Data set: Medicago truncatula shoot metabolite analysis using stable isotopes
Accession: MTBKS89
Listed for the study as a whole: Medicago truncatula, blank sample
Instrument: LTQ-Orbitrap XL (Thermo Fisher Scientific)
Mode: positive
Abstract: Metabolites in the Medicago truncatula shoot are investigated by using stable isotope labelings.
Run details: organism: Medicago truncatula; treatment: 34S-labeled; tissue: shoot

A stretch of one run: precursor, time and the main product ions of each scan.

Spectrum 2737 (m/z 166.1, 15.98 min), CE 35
| m/z | rel. int. |
|---|---|
| 120.0 | 100 |
| 149.1 | 5 |

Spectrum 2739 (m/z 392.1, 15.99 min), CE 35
| m/z | rel. int. |
|---|---|
| 144.0 | 100 |
| 306.1 | 46 |
| 348.2 | 15 |
| 307.2 | 14 |
| 145.1 | 13 |
| 374.2 | 10 |
| 349.2 | 5 |
| 375.2 | 5 |
| 126.0 | 5 |

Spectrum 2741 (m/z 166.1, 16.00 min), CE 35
| m/z | rel. int. |
|---|---|
| 120.0 | 100 |
| 125.9 | 28 |
| 121.1 | 10 |
| 144.4 | 8 |
| 149.0 | 7 |
| 153.3 | 4 |

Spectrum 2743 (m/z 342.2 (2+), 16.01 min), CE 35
| m/z | rel. int. |
|---|---|
| 283.9 | 100 |
| 297.7 | 46 |
| 473.4 | 29 |
| 324.3 | 25 |
| 163.0 | 15 |
| 594.4 | 14 |
| 333.1 | 14 |
| 586.4 | 13 |
| 325.0 | 12 |
| 135.1 | 11 |
| 319.5 | 11 |
| 298.4 | 10 |
| 481.3 | 9 |
| 307.0 | 9 |
| 180.1 | 9 |
| 333.8 | 8 |
| 183.2 | 8 |
| 253.2 | 7 |
| 241.4 | 6 |
| 296.1 | 5 |
| 474.5 | 5 |
| 587.5 | 4 |
| 117.1 | 4 |
| 306.3 | 3 |
| 162.4 | 3 |
| 211.2 | 3 |

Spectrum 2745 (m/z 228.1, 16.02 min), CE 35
| m/z | rel. int. |
|---|---|
| 125.0 | 100 |
| 210.1 | 13 |
| 187.0 | 9 |
| 209.4 | 5 |
| 181.9 | 3 |

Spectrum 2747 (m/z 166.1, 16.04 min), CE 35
| m/z | rel. int. |
|---|---|
| 120.1 | 100 |
| 125.9 | 30 |
| 144.6 | 12 |
| 121.1 | 10 |
| 149.1 | 8 |
| 153.3 | 4 |

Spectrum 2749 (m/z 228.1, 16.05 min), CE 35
| m/z | rel. int. |
|---|---|
| 125.0 | 100 |
| 210.1 | 12 |
| 187.1 | 11 |
| 209.4 | 3 |

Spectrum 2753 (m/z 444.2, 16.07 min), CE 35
| m/z | rel. int. |
|---|---|
| 426.2 | 100 |
| 245.1 | 92 |
| 425.3 | 30 |
| 321.0 | 24 |
| 303.2 | 24 |
| 243.1 | 22 |
| 182.1 | 21 |
| 424.2 | 18 |
| 304.2 | 13 |
| 427.2 | 13 |
| 244.3 | 11 |
| 164.1 | 7 |
| 148.1 | 6 |
| 246.1 | 5 |
| 399.2 | 4 |

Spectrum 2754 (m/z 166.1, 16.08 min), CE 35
| m/z | rel. int. |
|---|---|
| 120.0 | 100 |
| 149.0 | 6 |
| 124.0 | 3 |

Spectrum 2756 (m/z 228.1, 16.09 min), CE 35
| m/z | rel. int. |
|---|---|
| 125.0 | 100 |
| 186.9 | 16 |
| 210.1 | 13 |
| 209.4 | 5 |

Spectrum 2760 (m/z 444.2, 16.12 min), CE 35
| m/z | rel. int. |
|---|---|
| 426.1 | 100 |
| 245.1 | 78 |
| 182.1 | 13 |
| 303.1 | 11 |
| 321.0 | 8 |
| 304.2 | 8 |
| 148.1 | 7 |
| 164.1 | 4 |

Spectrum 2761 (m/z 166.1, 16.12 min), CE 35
| m/z | rel. int. |
|---|---|
| 120.0 | 100 |
| 149.0 | 4 |

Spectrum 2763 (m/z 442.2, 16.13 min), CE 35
| m/z | rel. int. |
|---|---|
| 424.2 | 100 |
| 243.1 | 68 |
| 423.6 | 15 |
| 182.1 | 11 |
| 303.1 | 10 |
| 304.3 | 7 |
| 146.0 | 6 |
| 321.2 | 5 |
| 164.2 | 4 |

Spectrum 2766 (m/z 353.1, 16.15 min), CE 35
| m/z | rel. int. |
|---|---|
| 335.0 | 100 |
| 248.9 | 36 |
| 231.1 | 20 |
| 329.2 | 19 |
| 311.3 | 13 |
| 317.2 | 7 |
| 330.1 | 5 |
| 267.2 | 4 |
| 105.0 | 4 |
| 336.2 | 4 |
| 309.3 | 3 |

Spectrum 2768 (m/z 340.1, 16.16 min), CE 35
| m/z | rel. int. |
|---|---|
| 322.8 | 100 |
| 305.1 | 15 |

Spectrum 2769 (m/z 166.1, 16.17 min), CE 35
| m/z | rel. int. |
|---|---|
| 120.1 | 100 |
| 149.0 | 5 |

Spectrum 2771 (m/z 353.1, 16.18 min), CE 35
| m/z | rel. int. |
|---|---|
| 335.1 | 100 |
| 249.0 | 45 |
| 334.5 | 37 |
| 231.0 | 26 |
| 317.0 | 11 |
| 329.1 | 6 |
| 311.3 | 5 |
| 105.1 | 5 |
| 267.1 | 3 |

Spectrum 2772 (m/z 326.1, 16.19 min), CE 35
| m/z | rel. int. |
|---|---|
| 249.0 | 100 |
| 308.7 | 51 |
| 231.2 | 4 |

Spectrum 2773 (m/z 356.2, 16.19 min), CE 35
| m/z | rel. int. |
|---|---|
| 321.0 | 100 |
| 338.8 | 93 |
| 320.4 | 21 |
| 303.1 | 9 |
| 337.5 | 3 |

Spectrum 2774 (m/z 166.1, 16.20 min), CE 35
| m/z | rel. int. |
|---|---|
| 120.0 | 100 |
| 149.0 | 6 |

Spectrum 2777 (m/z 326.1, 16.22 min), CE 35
| m/z | rel. int. |
|---|---|
| 249.0 | 100 |
| 308.8 | 54 |
| 308.2 | 10 |
| 231.2 | 5 |
| 307.2 | 4 |

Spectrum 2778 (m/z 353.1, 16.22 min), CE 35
| m/z | rel. int. |
|---|---|
| 335.0 | 100 |
| 249.0 | 21 |
| 231.0 | 14 |
| 329.1 | 13 |
| 311.2 | 10 |
| 317.2 | 8 |
| 267.1 | 6 |
| 336.2 | 4 |
| 309.2 | 3 |

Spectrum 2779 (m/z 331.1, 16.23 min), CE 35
| m/z | rel. int. |
|---|---|
| 287.2 | 100 |
| 227.2 | 59 |
| 271.1 | 42 |
| 245.3 | 18 |
| 322.0 | 15 |
| 231.2 | 12 |
| 313.3 | 10 |
| 229.2 | 8 |
| 127.0 | 6 |
| 269.2 | 5 |
| 285.1 | 5 |
| 203.2 | 5 |
| 312.4 | 3 |

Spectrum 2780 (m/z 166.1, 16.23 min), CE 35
| m/z | rel. int. |
|---|---|
| 120.1 | 100 |
| 149.0 | 4 |

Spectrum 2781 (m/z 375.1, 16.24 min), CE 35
| m/z | rel. int. |
|---|---|
| 331.2 | 100 |
| 357.2 | 10 |
| 227.2 | 8 |
| 289.2 | 7 |
| 313.4 | 5 |

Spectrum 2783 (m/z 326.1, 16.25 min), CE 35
| m/z | rel. int. |
|---|---|
| 249.0 | 100 |
| 308.9 | 55 |
| 308.3 | 10 |
| 231.0 | 5 |
| 307.1 | 3 |

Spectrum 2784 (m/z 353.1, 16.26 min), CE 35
| m/z | rel. int. |
|---|---|
| 335.1 | 100 |
| 329.1 | 14 |
| 311.2 | 9 |
| 249.0 | 9 |
| 317.2 | 8 |
| 336.1 | 7 |
| 231.0 | 6 |
| 330.2 | 4 |
| 267.2 | 3 |

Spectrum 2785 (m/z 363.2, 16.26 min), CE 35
| m/z | rel. int. |
|---|---|
| 201.1 | 100 |
| 291.2 | 90 |
| 345.1 | 16 |
| 317.2 | 5 |
| 274.3 | 3 |
| 251.3 | 3 |

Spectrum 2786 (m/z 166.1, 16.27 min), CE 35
| m/z | rel. int. |
|---|---|
| 120.1 | 100 |
| 149.1 | 4 |

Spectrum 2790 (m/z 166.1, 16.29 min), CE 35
| m/z | rel. int. |
|---|---|
| 120.0 | 100 |
| 149.0 | 6 |

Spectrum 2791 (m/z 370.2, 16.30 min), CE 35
| m/z | rel. int. |
|---|---|
| 353.0 | 100 |
| 352.4 | 26 |
| 335.0 | 20 |
| 360.6 | 4 |
| 353.8 | 3 |
| 311.8 | 3 |

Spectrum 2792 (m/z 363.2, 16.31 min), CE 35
| m/z | rel. int. |
|---|---|
| 201.2 | 100 |
| 291.2 | 72 |
| 345.2 | 39 |
| 317.2 | 13 |
| 274.2 | 13 |
| 257.2 | 8 |
| 319.2 | 8 |
| 277.2 | 6 |
| 354.0 | 5 |
| 251.2 | 5 |
| 346.2 | 4 |
| 327.1 | 4 |
| 139.1 | 4 |
| 344.4 | 4 |
| 216.0 | 3 |

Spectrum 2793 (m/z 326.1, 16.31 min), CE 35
| m/z | rel. int. |
|---|---|
| 249.0 | 100 |
| 308.9 | 48 |
| 308.2 | 20 |
| 211.2 | 8 |
| 231.2 | 6 |
| 317.0 | 4 |
| 266.1 | 4 |
| 213.2 | 4 |
| 307.4 | 3 |

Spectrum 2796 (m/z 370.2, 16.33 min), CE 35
| m/z | rel. int. |
|---|---|
| 353.0 | 100 |
| 335.0 | 38 |
| 352.1 | 34 |
| 307.1 | 7 |
| 311.8 | 7 |
| 361.0 | 7 |
| 324.4 | 4 |
| 249.1 | 4 |
| 325.3 | 3 |
| 328.4 | 3 |

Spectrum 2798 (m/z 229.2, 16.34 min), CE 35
| m/z | rel. int. |
|---|---|
| 116.0 | 100 |
| 86.0 | 6 |
| 211.2 | 4 |
| 70.0 | 3 |

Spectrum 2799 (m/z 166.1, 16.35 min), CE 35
| m/z | rel. int. |
|---|---|
| 120.0 | 100 |
| 149.1 | 5 |

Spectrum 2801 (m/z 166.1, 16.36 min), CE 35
| m/z | rel. int. |
|---|---|
| 120.1 | 100 |
| 125.9 | 35 |
| 144.5 | 12 |
| 121.1 | 9 |
| 149.0 | 7 |
| 147.0 | 3 |
| 153.3 | 3 |

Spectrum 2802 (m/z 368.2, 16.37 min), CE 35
| m/z | rel. int. |
|---|---|
| 249.0 | 100 |
| 333.0 | 36 |
| 231.0 | 10 |
| 314.9 | 7 |
| 351.0 | 6 |
| 350.3 | 6 |

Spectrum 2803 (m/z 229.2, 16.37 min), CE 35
| m/z | rel. int. |
|---|---|
| 116.0 | 100 |
| 86.1 | 6 |
| 211.1 | 4 |

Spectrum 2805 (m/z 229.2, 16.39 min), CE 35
| m/z | rel. int. |
|---|---|
| 86.0 | 100 |
| 185.2 | 30 |
| 213.1 | 26 |
| 127.1 | 9 |
| 118.1 | 9 |
| 222.0 | 5 |
| 190.0 | 4 |
| 214.1 | 3 |
